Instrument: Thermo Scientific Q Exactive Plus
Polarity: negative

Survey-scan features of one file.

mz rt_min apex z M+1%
419.3014 14.18 1.1e5 1 22
447.0642 14.18 8.2e4 1 41
356.2808 14.19 1.5e5 1 20
463.3280 14.19 8.1e4 - -
373.1633 14.21 6.7e5 1 21
507.3693 14.21 5.9e5 1 34
461.3637 14.21 3.5e5 1 30
412.1742 14.21 2.6e5 1 23
351.1815 14.21 1.3e5 1 21
378.1924 14.21 1.0e5 1 20
441.1507 14.21 9.8e4 1 16
546.3803 14.21 8.6e4 1 35
530.3337 14.21 7.3e4 1 32
477.3436 14.23 2.8e5 1 26
786.5972 14.23 2.4e5 1 48
516.3546 14.23 1.2e5 1 30
591.3191 14.25 2.7e5 1 34
483.2731 14.25 2.1e5 1 25
523.3644 14.25 1.9e5 1 35
562.3752 14.25 8.9e4 1 32
488.3020 14.27 5.1e5 1 31
471.2731 14.27 2.4e5 1 25
510.2838 14.27 1.4e5 1 31
457.3325 14.27 1.3e5 1 28
313.2751 14.27 3.2e5 1 19
493.3542 14.27 7.8e4 1 36
356.1870 14.29 1.9e5 1 21
825.6095 14.29 1.1e5 - -
521.3334 14.29 1.1e5 1 25
464.3146 14.29 9.5e4 1 20
539.3229 14.29 9.4e4 - -
312.2547 14.30 2.4e5 1 19
549.2871 14.32 9.5e4 1 33
483.2941 14.32 8.4e4 1 42
519.2401 14.32 3.5e5 1 31
495.2961 14.32 9.0e4 1 35
588.2978 14.32 7.9e4 - -
106.0410 14.33 6.6e5 - -
606.2412 14.33 1.5e5 1 41
83.0251 14.33 7.5e4 - -
509.3850 14.34 8.4e4 1 31
389.3063 14.35 1.3e5 1 28
377.2729 14.36 1.4e5 - -
297.2435 14.37 2.0e5 1 20
591.3189 14.37 5.1e5 1 37
383.2915 14.37 2.5e5 1 24
334.2520 14.37 1.8e5 1 20
465.2682 14.37 9.5e4 - -
613.3007 14.37 7.6e4 1 36
589.3032 14.38 3.3e5 1 41
451.2702 14.38 1.1e5 1 24
439.2853 14.38 8.9e4 1 26
537.4166 14.40 7.6e4 - -
351.2030 14.41 6.1e5 1 19
173.9785 14.41 1.4e5 - -
287.9716 14.41 1.3e5 1 7
354.3015 14.41 1.1e5 1 23
390.2140 14.41 9.6e4 - -
305.1975 14.41 9.5e4 1 14
326.9824 14.41 8.9e4 - -
139.9446 14.41 8.2e4 - -
298.0059 14.42 1.6e5 1 10
547.3491 14.42 1.4e5 1 34
258.9950 14.42 1.0e5 - -
586.3597 14.42 7.7e4 1 35
151.9966 14.43 2.4e5 - -
271.2280 14.43 6.5e5 1 17
152.9782 14.44 1.6e5 - -
84.9907 14.45 7.1e5 1 1
219.9841 14.45 1.2e5 - -
106.0410 14.46 6.1e5 - -
441.3009 14.46 2.8e5 1 28
407.2440 14.46 1.2e5 1 27
582.5103 14.47 3.3e5 1 36
447.2966 14.47 1.0e5 1 21
696.3012 14.47 8.6e4 1 41
285.2436 14.47 7.6e4 1 15
611.2848 14.48 1.2e5 1 42
169.0255 14.49 6.0e5 1 8
326.2702 14.49 8.8e4 1 20
622.5244 14.49 7.7e4 1 27
89.0244 14.50 2.4e5 - -
157.0255 14.50 7.4e4 - -
124.0016 14.50 7.0e5 - -
191.0076 14.50 3.8e5 1 7
101.9808 14.50 2.6e5 - -
327.2330 14.51 5.2e5 1 22
512.3229 14.51 1.5e5 1 27
338.2702 14.51 9.3e4 1 21
621.5211 14.52 1.8e5 - -
487.1133 14.52 1.3e5 1 38
526.1243 14.52 7.8e4 1 45
327.2906 14.54 6.7e5 1 26
409.3074 14.55 2.2e5 1 27
360.2677 14.55 1.3e5 1 20
674.3193 14.57 1.2e5 - -
353.2004 14.58 4.1e5 1 16
554.3157 14.58 8.0e4 - -
101.9337 14.59 2.2e5 - -
502.3173 14.59 1.2e5 1 38
